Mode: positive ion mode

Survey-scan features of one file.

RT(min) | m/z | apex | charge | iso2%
14.47 | 103.958 | 8.1e0 | - | -
14.49 | 101.965 | 2.0e1 | - | -
14.49 | 619.453 | 5.1e0 | - | -
14.49 | 519.138 | 5.1e0 | - | -
14.50 | 672.536 | 1.1e1 | - | -
14.50 | 747.562 | 8.1e0 | - | -
14.54 | 715.187 | 6.5e0 | - | -
14.56 | 171.145 | 8.1e0 | - | -
14.56 | 174.989 | 4.5e0 | - | -
14.57 | 141.958 | 1.3e1 | - | -
14.57 | 453.385 | 6.1e0 | - | -
14.57 | 113.018 | 4.1e0 | - | -
14.59 | 391.290 | 1.3e1 | - | -
14.61 | 100.960 | 1.2e1 | - | -
14.61 | 144.987 | 5.1e0 | - | -
14.61 | 185.927 | 5.1e0 | - | -
14.62 | 927.244 | 1.2e1 | - | -
14.62 | 659.518 | 1.1e1 | - | -
14.62 | 371.315 | 6.1e0 | - | -
14.64 | 149.933 | 1.2e1 | - | -
14.64 | 335.275 | 5.1e0 | - | -
14.66 | 595.175 | 6.1e0 | - | -
14.67 | 141.983 | 1.6e1 | - | -
14.67 | 790.341 | 5.1e0 | - | -
14.69 | 135.969 | 6.1e0 | - | -
14.69 | 443.338 | 6.1e0 | - | -
14.69 | 103.959 | 5.1e0 | - | -
14.71 | 313.905 | 9.1e0 | - | -
14.71 | 174.955 | 4.1e0 | - | -
14.73 | 147.939 | 1.9e1 | - | -
14.73 | 114.956 | 4.7e0 | - | -
14.74 | 685.487 | 9.1e0 | - | -
14.74 | 111.522 | 9.1e0 | - | -
14.74 | 108.517 | 7.1e0 | - | -
14.76 | 746.556 | 1.5e1 | - | -
14.76 | 628.493 | 1.0e1 | - | -
14.76 | 113.013 | 7.1e0 | - | -
14.76 | 267.270 | 7.1e0 | - | -
14.76 | 928.243 | 5.1e0 | - | -
14.76 | 454.373 | 5.1e0 | - | -
14.78 | 153.127 | 1.2e1 | - | -
14.78 | 687.299 | 1.1e1 | - | -
14.78 | 185.923 | 9.1e0 | - | -
14.78 | 672.520 | 8.1e0 | - | -
14.79 | 186.985 | 1.4e1 | - | -
14.83 | 391.286 | 1.7e1 | - | -
14.83 | 114.072 | 5.1e0 | - | -
14.84 | 704.211 | 1.8e1 | - | -
14.84 | 484.387 | 1.3e1 | - | -
14.84 | 427.379 | 1.0e1 | - | -
14.84 | 183.967 | 8.1e0 | - | -
14.86 | 284.289 | 1.2e1 | - | -
14.86 | 313.911 | 6.5e0 | - | -
14.88 | 186.978 | 1.5e1 | - | -
14.90 | 284.906 | 9.1e0 | - | -
14.90 | 170.097 | 8.1e0 | - | -
14.90 | 333.301 | 4.1e0 | - | -
14.91 | 113.964 | 1.9e1 | - | -
14.93 | 427.386 | 1.6e1 | - | -
14.93 | 149.938 | 1.4e1 | - | -
14.93 | 928.242 | 8.1e0 | - | -
14.93 | 716.541 | 8.1e0 | - | -
14.93 | 102.128 | 8.1e0 | - | -
14.93 | 183.962 | 8.1e0 | - | -
14.95 | 614.496 | 1.7e1 | - | -
14.95 | 322.293 | 6.1e0 | - | -
14.95 | 380.344 | 6.1e0 | - | -
14.95 | 101.745 | 3.0e0 | - | -
14.96 | 746.567 | 1.6e1 | - | -
14.98 | 639.267 | 1.7e1 | - | -
14.98 | 186.987 | 1.4e1 | - | -
14.98 | 410.354 | 1.0e1 | - | -
14.98 | 102.510 | 1.0e1 | - | -
14.98 | 440.345 | 7.1e0 | - | -
15.00 | 102.091 | 1.6e1 | - | -
15.00 | 440.363 | 1.1e1 | - | -
15.01 | 571.467 | 1.2e1 | - | -
15.03 | 223.988 | 1.3e1 | - | -
15.03 | 102.075 | 8.1e0 | - | -
15.03 | 181.930 | 6.1e0 | - | -
15.03 | 928.274 | 6.1e0 | - | -
15.03 | 136.024 | 5.1e0 | - | -
15.05 | 338.339 | 1.8e1 | - | -
15.05 | 670.259 | 1.4e1 | - | -
15.05 | 669.271 | 1.4e1 | - | -
15.05 | 640.287 | 1.1e1 | - | -
15.07 | 643.248 | 1.8e1 | - | -
15.07 | 715.204 | 1.7e1 | - | -
15.07 | 408.380 | 9.1e0 | - | -
15.07 | 112.517 | 6.1e0 | - | -
15.08 | 171.153 | 1.4e1 | - | -
15.08 | 124.963 | 7.9e0 | - | -
15.10 | 716.209 | 1.3e1 | - | -
15.10 | 102.508 | 1.1e1 | - | -
15.10 | 256.265 | 1.1e1 | - | -
15.10 | 100.088 | 6.2e0 | - | -
15.10 | 228.195 | 6.1e0 | - | -
15.13 | 928.254 | 1.1e1 | - | -
15.15 | 135.972 | 1.4e1 | - | -
15.15 | 112.968 | 7.1e0 | - | -
